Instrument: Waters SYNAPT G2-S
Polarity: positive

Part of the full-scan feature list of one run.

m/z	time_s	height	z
126.079	700	2.5e2	-
679.451	700	2.4e2	-
640.945	704	1.2e3	-
787.579	704	8.1e2	1
703.456	704	7.5e2	-
401.141	704	4.0e2	-
339.157	704	3.9e2	-
347.130	704	3.9e2	-
261.147	704	3.2e2	-
121.040	704	3.1e2	-
761.582	704	2.9e2	-
104.071	704	2.9e2	-
588.804	704	2.5e2	-
375.214	709	2.0e3	1
373.121	709	1.7e3	-
261.110	709	1.5e3	-
230.248	709	1.3e3	-
174.128	709	1.2e3	-
355.287	709	9.8e2	-
215.090	709	8.9e2	-
425.134	709	6.4e2	-
509.096	709	3.6e2	-
377.179	709	3.3e2	-
166.135	709	3.3e2	-
766.764	709	2.9e2	-
152.108	709	2.8e2	-
175.124	709	2.7e2	-
187.127	712	1.2e3	-
350.256	712	6.1e2	-
285.131	712	5.5e2	-
493.123	712	5.1e2	-
194.129	712	3.7e2	-
287.146	712	3.6e2	-
357.241	712	3.0e2	-
371.165	712	2.7e2	-
313.214	712	2.4e2	-
150.103	716	7.3e2	-
255.121	716	5.9e2	-
430.387	716	4.4e2	-
614.809	716	4.1e2	-
551.632	716	4.0e2	-
190.110	716	3.6e2	-
745.598	716	3.5e2	-
192.138	716	3.1e2	-
624.846	716	2.8e2	-
100.077	716	2.6e2	-
233.079	720	1.1e3	-
485.303	720	9.6e2	-
389.095	720	6.2e2	-
229.068	720	4.9e2	-
167.119	720	4.8e2	-
147.092	720	4.6e2	-
220.111	720	4.4e2	-
374.124	720	4.2e2	-
533.221	720	3.8e2	-
191.030	720	3.4e2	-
279.094	724	1.6e3	-
137.108	724	9.3e2	-
377.124	724	9.2e2	-
666.985	724	8.1e2	-
469.329	724	7.8e2	-
669.461	724	7.8e2	-
786.830	724	5.5e2	-
388.394	724	3.2e2	-
380.899	724	3.2e2	-
668.619	724	2.9e2	-
126.086	724	2.7e2	-
138.092	724	2.7e2	-
536.165	724	2.6e2	-
490.914	724	2.0e2	-
123.092	729	1.5e3	-
218.109	729	8.0e2	-
274.171	729	6.7e2	-
366.142	729	5.3e2	-
277.106	729	4.5e2	-
305.152	729	4.3e2	-
153.114	729	3.2e2	-
124.076	729	2.8e2	-
401.142	729	2.6e2	-
354.285	732	9.5e2	-
355.153	732	8.3e2	-
150.128	732	6.2e2	-
371.127	732	6.0e2	-
164.120	732	4.9e2	-
167.080	732	4.3e2	-
191.131	732	4.3e2	-
719.533	732	3.3e2	-
165.140	732	3.0e2	-
172.113	732	2.9e2	-
273.095	737	1.9e3	-
125.108	737	1.5e3	-
201.074	737	1.2e3	-
178.135	737	4.6e2	-
126.078	737	4.5e2	-
250.869	737	4.5e2	-
429.317	737	4.4e2	-
262.113	737	4.3e2	-
114.092	737	3.7e2	-
354.896	737	3.6e2	-
789.604	737	3.6e2	-
691.499	737	3.5e2	-
740.752	737	3.5e2	-
251.128	737	3.2e2	-
165.049	737	2.9e2	-
171.064	737	2.4e2	-
301.162	740	1.0e3	-
185.115	740	7.4e2	-
333.095	740	7.2e2	-
107.061	740	6.2e2	-
152.119	740	6.1e2	-
708.802	740	5.8e2	-
421.234	740	5.0e2	-
151.088	740	4.9e2	-
164.144	740	4.2e2	-
135.092	740	4.1e2	-
286.952	740	3.9e2	-
240.004	740	3.6e2	-
188.120	740	3.5e2	-
155.155	740	3.1e2	-
232.170	740	3.0e2	-
360.244	744	1.3e3	-
213.147	744	1.1e3	-
355.070	744	1.1e3	-
381.110	744	8.8e2	-
377.120	744	6.5e2	-
103.076	744	5.4e2	-
289.068	744	5.2e2	-
803.651	744	3.8e2	-
228.233	744	2.8e2	-
734.817	749	5.4e2	-
161.108	749	4.6e2	-
260.898	749	4.5e2	-
449.199	749	4.3e2	-
400.218	749	3.8e2	-
206.191	749	3.6e2	-
815.704	749	3.4e2	-
577.246	749	3.3e2	-
187.144	749	2.3e2	-
271.152	752	1.1e3	-
719.520	752	6.9e2	-
553.382	752	5.3e2	-
654.649	752	5.0e2	-
329.193	752	4.8e2	-
610.020	752	3.4e2	3
156.081	752	3.2e2	-
838.841	752	3.1e2	-
274.099	752	2.9e2	-
178.160	752	2.9e2	-
171.100	757	1.5e3	-
166.109	757	3.9e2	-
817.672	757	3.6e2	-
479.849	757	3.0e2	-
188.129	757	2.3e2	-
136.113	760	8.4e2	-
635.320	760	6.3e2	-
245.137	760	6.1e2	-
139.124	760	5.8e2	-
333.334	760	5.7e2	-
615.681	760	5.1e2	-
579.019	760	4.8e2	-
360.362	760	4.7e2	-
649.663	760	4.6e2	-
614.650	760	4.4e2	-
139.087	760	4.3e2	-
302.078	760	4.2e2	-
642.821	760	4.0e2	-
664.336	760	3.9e2	-
702.867	760	3.7e2	-
231.099	760	3.6e2	-
639.973	760	3.5e2	-
175.098	760	3.4e2	-
120.082	760	2.6e2	-
261.132	765	1.1e3	-
571.319	765	9.4e2	3
586.000	765	7.9e2	3
304.300	765	7.5e2	-
634.647	765	6.8e2	-
207.111	765	6.1e2	-
719.540	765	6.1e2	-
149.083	765	5.5e2	-
149.108	765	4.6e2	-
620.645	765	4.5e2	-
350.265	765	4.5e2	-
292.073	765	3.7e2	-
377.176	765	3.6e2	-
269.136	765	3.2e2	-
810.745	765	3.2e2	-
550.003	765	2.6e2	-
149.024	765	2.6e2	-
138.103	769	1.1e3	-
565.997	769	8.6e2	3
580.671	769	7.8e2	-
541.969	769	7.1e2	3
688.201	769	6.7e2	-
601.004	769	6.3e2	-
201.111	769	6.2e2	-
556.644	769	5.9e2	3
576.980	769	5.7e2	-
605.303	769	5.6e2	3
150.978	769	5.5e2	-
